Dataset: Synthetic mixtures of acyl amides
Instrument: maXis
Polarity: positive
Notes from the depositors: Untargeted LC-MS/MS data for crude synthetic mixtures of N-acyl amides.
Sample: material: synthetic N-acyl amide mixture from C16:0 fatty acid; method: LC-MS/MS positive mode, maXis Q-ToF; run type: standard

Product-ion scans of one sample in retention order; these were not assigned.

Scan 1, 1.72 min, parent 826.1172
622.030 100
188.071 30
623.037 15
205.096 11
189.071 5
206.095 3
624.029 2

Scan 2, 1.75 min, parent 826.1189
622.030 100
188.070 33
205.096 16
623.032 12
189.075 5
146.059 4
624.032 4

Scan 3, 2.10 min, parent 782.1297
144.080 100
161.106 20
622.031 16
145.083 12
146.088 3
162.110 2

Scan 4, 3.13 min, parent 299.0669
299.066 100
281.054 28
253.062 23
225.062 7
297.092 6
123.079 5

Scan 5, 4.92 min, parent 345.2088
144.081 100
345.208 18
202.135 17
145.083 9
143.074 5
117.068 3
203.135 3

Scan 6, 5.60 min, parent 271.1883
271.189 100
106.085 8
256.266 8
81.071 5

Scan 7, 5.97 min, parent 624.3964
622.030 100
540.005 11
477.991 5
558.015 4
413.353 4
393.971 3
455.989 2

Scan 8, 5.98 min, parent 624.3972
622.028 100
540.006 13
413.350 5
477.989 4
558.015 4
475.995 3
624.398 3
393.973 2

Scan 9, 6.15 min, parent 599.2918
456.218 100
599.292 98
210.104 33
457.218 28
339.160 18
482.232 16
144.082 8
175.118 8
325.146 8
458.225 8
340.165 7
223.094 6
351.158 5
326.143 4

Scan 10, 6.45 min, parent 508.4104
490.401 100
508.411 66
235.144 52
252.170 31
491.404 27
350.319 17
95.060 13
112.087 13
236.147 9
270.181 8
492.413 6
253.157 6
223.145 4
271.185 4
217.130 4
474.367 3
351.323 3
438.271 3
165.103 2
141.091 2
107.058 2
123.081 2
187.119 2
148.108 2
378.303 2
173.111 2

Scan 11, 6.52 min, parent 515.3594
190.060 100
242.092 39
230.092 23
259.120 19
191.064 19
241.107 17
260.103 12
497.354 10
515.358 9
99.043 9
164.083 9
243.088 9
248.105 8
123.043 8
96.044 7
209.078 7
188.080 6
138.064 6
255.123 6
109.066 6
120.056 6
202.101 5
259.088 5
179.101 5
231.096 5

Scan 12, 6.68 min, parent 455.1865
338.129 100
339.133 32
144.080 15
197.072 13
340.140 9
453.167 7
310.132 5
297.101 5
296.290 5
314.130 5
271.123 4
197.128 4
452.377 3
453.393 3
214.156 3
310.310 3
126.055 3
326.129 3
312.115 2
412.384 2

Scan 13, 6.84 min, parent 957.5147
479.261 100
358.242 44
241.032 41
480.269 17
360.254 16
481.255 16
122.026 12
359.247 7
154.000 7
178.001 7
242.035 6
433.255 6
482.260 5
123.040 4
308.256 4

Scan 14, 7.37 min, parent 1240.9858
397.307 100
414.334 49
398.310 24
159.076 20
415.336 13
399.312 3
353.318 2

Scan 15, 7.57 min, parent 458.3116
160.060 100
202.071 72
220.083 63
418.172 27
440.299 25
184.059 20
441.308 14
436.182 13
203.075 10
454.189 10
124.038 8
138.056 6
419.173 6
437.185 5
161.064 5
84.045 5
420.176 4
456.188 4
310.181 4
417.174 4
85.104 4
137.061 4
85.046 4
128.074 3
156.062 3
398.300 3
123.042 3

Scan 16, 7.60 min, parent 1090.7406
364.252 100
126.022 52
365.255 19
366.252 6
239.238 4
128.018 3

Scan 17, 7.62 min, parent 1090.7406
364.252 100
126.022 53
365.256 20
239.236 6
366.250 5

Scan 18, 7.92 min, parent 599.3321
283.071 100
311.066 88
255.077 54
315.097 28
312.067 27
200.034 18
329.073 15
343.094 15
226.055 15
284.076 14
267.074 11
256.078 11
148.041 10
268.060 8
270.077 8
330.082 6
209.077 6
281.136 5
285.072 5
293.135 5
344.096 5
420.274 5
181.084 5
201.038 4
209.000 4
221.074 4
301.073 4
251.119 4

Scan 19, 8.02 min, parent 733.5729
182.081 100
136.075 41
165.055 24
420.311 17
183.084 10
421.315 5
137.078 4
374.306 3
166.058 3

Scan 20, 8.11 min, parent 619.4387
619.439 100
540.005 13
477.988 6
364.285 6
279.121 6
558.016 4
281.136 4
277.104 3
393.969 3
475.995 3
455.989 2
279.159 2
415.973 2
277.178 2
331.952 2
281.101 2
541.012 1
277.139 1
351.958 1
281.170 1
342.302 1
280.121 1
413.977 1
289.937 1
457.983 1
275.127 1
559.011 1
248.980 1

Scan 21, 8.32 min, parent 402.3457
402.346 100
340.283 19
151.040 18
166.051 14
400.311 11
139.037 8
399.309 6
341.285 6
150.055 5
294.279 4
168.061 3
265.273 2
144.061 2
149.026 2

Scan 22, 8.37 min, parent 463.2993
208.043 100
225.069 40
149.005 16
209.045 15
166.032 7
226.073 5
210.039 5
146.059 3

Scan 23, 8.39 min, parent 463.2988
208.043 100
225.069 68
209.046 15
149.006 10
226.072 8
166.032 6
210.039 4
180.047 4
227.065 3

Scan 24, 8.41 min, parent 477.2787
433.287 100
178.032 43
195.059 36
239.050 33
222.021 29
434.290 27
475.342 12
474.350 11
206.027 10
123.079 8
241.034 8
240.056 7
179.035 7
196.061 6
123.043 5
146.057 5
237.106 5

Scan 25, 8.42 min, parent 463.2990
208.043 100
225.069 73
209.045 13
226.072 9
149.005 8
166.032 5
210.040 5
180.048 4
227.066 3

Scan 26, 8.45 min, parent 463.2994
208.043 100
225.069 76
226.071 12
209.046 11
149.007 7
166.033 5
227.067 4
210.040 4
180.045 3
461.362 3
95.085 2

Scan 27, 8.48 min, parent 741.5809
354.301 100
116.070 50
355.304 23
150.058 15
388.289 5
308.295 3
117.074 3
356.308 3
340.285 3
104.052 3

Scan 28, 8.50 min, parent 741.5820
354.301 100
116.070 63
355.304 24
150.058 17
388.289 4
117.073 4
308.296 3
340.285 3
356.307 3
104.053 3

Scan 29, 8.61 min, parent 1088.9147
378.298 100
379.301 22
376.283 15
377.285 4
380.304 3

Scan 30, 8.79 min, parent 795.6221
426.298 100
392.314 77
427.302 27
393.317 17
428.304 5
188.068 3
394.319 2

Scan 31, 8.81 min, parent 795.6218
426.297 100
392.312 84
427.302 30
393.318 26
166.088 9
414.297 8
425.178 7
181.085 7
425.318 7
237.112 7
425.211 7
223.096 6
281.137 6
428.310 6
310.270 5
193.083 5
251.124 5
453.308 4
329.157 4
394.319 4
179.068 4
195.095 4
137.058 4
424.245 4
369.152 3
393.259 3
197.079 3
123.042 3

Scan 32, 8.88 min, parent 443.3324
443.334 100
188.071 62
159.090 27
146.060 16
205.102 7
189.072 7
137.055 6
181.086 5
164.079 5
123.045 5
147.065 5
237.113 5
160.097 4
183.065 4
209.077 4

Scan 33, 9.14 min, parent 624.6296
622.625 100
296.295 67
622.029 32
297.298 15
624.632 10
310.310 7
623.032 7
367.370 6
605.600 5
384.395 5
540.006 4
366.384 3
606.602 3
477.986 2
298.301 2

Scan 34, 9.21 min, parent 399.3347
144.080 100
145.084 11
123.042 5
209.076 3
98.060 3
161.110 2
117.071 2
217.105 2

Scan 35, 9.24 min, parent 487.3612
487.360 100
123.040 5
485.350 4
296.295 3
223.097 3
207.100 2
471.319 2
195.096 2

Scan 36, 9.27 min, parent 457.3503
457.352 100
455.332 16
123.041 10
179.067 7
197.079 6
209.079 5
237.108 4
179.105 4
137.058 4
95.050 4
251.128 4
267.124 4
125.059 3
181.088 3

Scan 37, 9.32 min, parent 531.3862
531.388 100
529.420 9
123.043 4
529.379 4
195.102 3
473.394 3
251.090 3
197.075 3
237.108 2
177.091 2
165.049 2
123.085 2
529.281 2
278.091 2
193.086 2

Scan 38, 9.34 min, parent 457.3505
457.351 100
455.334 13
123.042 13
197.078 8
120.080 6
183.064 5
179.065 5
455.268 5
211.101 4
123.082 4
181.087 4
237.112 4
166.084 4
223.094 4
121.063 4
179.106 4
323.154 4
267.119 3

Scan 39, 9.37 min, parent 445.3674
443.335 100
445.365 86
188.071 19
160.094 6
123.039 5
255.122 5
146.059 5
181.082 5
159.090 4
189.073 4
195.100 3
443.247 3
165.053 3

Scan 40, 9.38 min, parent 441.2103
188.071 100
123.042 70
237.109 30
137.059 30
159.093 28
251.126 25
177.091 25
439.235 22
181.083 22
121.062 21
311.148 21
146.061 20
189.077 20
204.091 19
163.075 19
239.093 17
179.067 16
125.022 15
235.130 15
195.095 15
223.084 15
351.179 14
253.107 14
197.075 13
181.049 13
83.085 13
193.076 13
139.073 12

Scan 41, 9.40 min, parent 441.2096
188.071 100
123.043 68
237.110 56
159.091 38
251.125 31
191.067 30
177.090 30
255.119 28
439.229 27
267.124 26
121.063 25
137.058 25
179.102 22
195.102 22
209.078 21
279.122 21
193.084 20
251.090 20
211.097 20
189.074 18
183.061 17
163.071 16
253.107 15
197.077 15
181.088 15
123.118 14
439.190 14
311.144 13

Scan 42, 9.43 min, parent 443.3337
443.335 100
123.041 11
188.070 11
159.093 7
146.058 5
121.064 4
209.083 4
181.082 3
123.079 3
193.082 3
165.051 3
255.119 3
441.312 3
189.072 3
179.067 3
183.063 2
261.133 2
121.102 2
237.102 2
95.084 2
205.100 2
441.283 2

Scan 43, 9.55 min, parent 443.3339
443.335 100
188.070 10
123.042 9
137.056 3
237.107 3
159.090 3
311.145 3
255.121 3
183.063 2
179.066 2
111.080 2
139.073 2
179.100 2
160.091 2
121.060 2
295.153 2
121.098 2
440.226 2

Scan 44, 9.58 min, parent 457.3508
457.352 100
137.059 10
123.040 9
209.078 5
251.124 5
255.121 5
237.113 5
267.124 5
455.233 5
207.098 4
121.060 4
181.080 4
239.091 4
197.078 4
193.089 4
183.062 3
283.116 3
455.347 3
195.101 3
327.144 3
153.089 3
265.105 3
367.213 3
275.161 3

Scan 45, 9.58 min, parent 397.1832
144.079 100
193.082 70
397.186 45
123.081 42
111.071 39
137.058 35
121.101 30
307.154 28
209.077 27
123.043 24
165.050 23
121.059 22
163.149 22

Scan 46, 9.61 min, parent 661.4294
302.179 100
241.031 64
122.027 56
358.242 53
423.197 50
304.194 33
177.999 29
360.253 27
479.265 27
359.247 17
303.179 13
153.999 13
252.198 13
480.262 11
424.197 9
308.262 9
659.504 9
123.045 8
223.024 8
151.985 8
195.100 8
243.028 7
425.198 6
661.438 6
239.234 6
658.518 6
277.139 6
342.241 6

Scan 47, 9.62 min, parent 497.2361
195.098 100
209.079 98
123.042 97
193.085 96
181.086 95
237.108 84
183.058 71
177.088 69
253.107 65
137.055 59
251.126 57
121.060 55
221.112 53
267.122 52
124.048 49
165.055 49
251.089 48
293.136 48
294.137 47
363.141 47
365.157 46
223.096 45
369.182 45
497.229 45
281.138 40
309.163 39
249.115 38
179.105 37

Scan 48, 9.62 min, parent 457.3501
457.349 100
123.042 14
197.077 8
137.057 8
455.232 6
181.085 5
237.107 5
209.079 5
267.119 5
455.340 4
207.096 4
121.063 4
269.137 3
165.051 3
255.122 3
183.064 3
109.102 3
455.195 3

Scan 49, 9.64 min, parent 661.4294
302.178 100
241.030 94
358.239 83
122.026 72
177.999 56
360.253 56
303.184 54
304.192 48
423.199 46
659.481 44
123.041 31
137.057 30
479.256 29
197.076 29
255.122 29
661.422 28
329.157 27
211.095 26
153.997 26
252.200 25
181.083 22
359.252 21
305.203 20
369.191 20
256.267 19
319.187 19
349.198 18
124.086 18

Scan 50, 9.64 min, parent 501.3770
501.376 100
181.082 6
237.108 5
255.125 4
137.058 4
209.077 4
123.043 4
195.096 3
295.151 3
499.301 3
499.354 3
197.079 3
267.124 3
369.188 3
251.125 2
109.102 2
425.211 2
159.040 2
311.145 2

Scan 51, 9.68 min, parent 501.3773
501.375 100
181.083 6
253.105 5
123.040 5
137.057 5
499.250 4
309.168 3
499.354 3
237.111 3
195.100 3
209.078 3
197.076 2
163.075 2
295.147 2
193.120 2
113.059 2
223.087 2
255.120 2
265.100 2
305.159 2
183.064 2
193.083 2
337.169 2
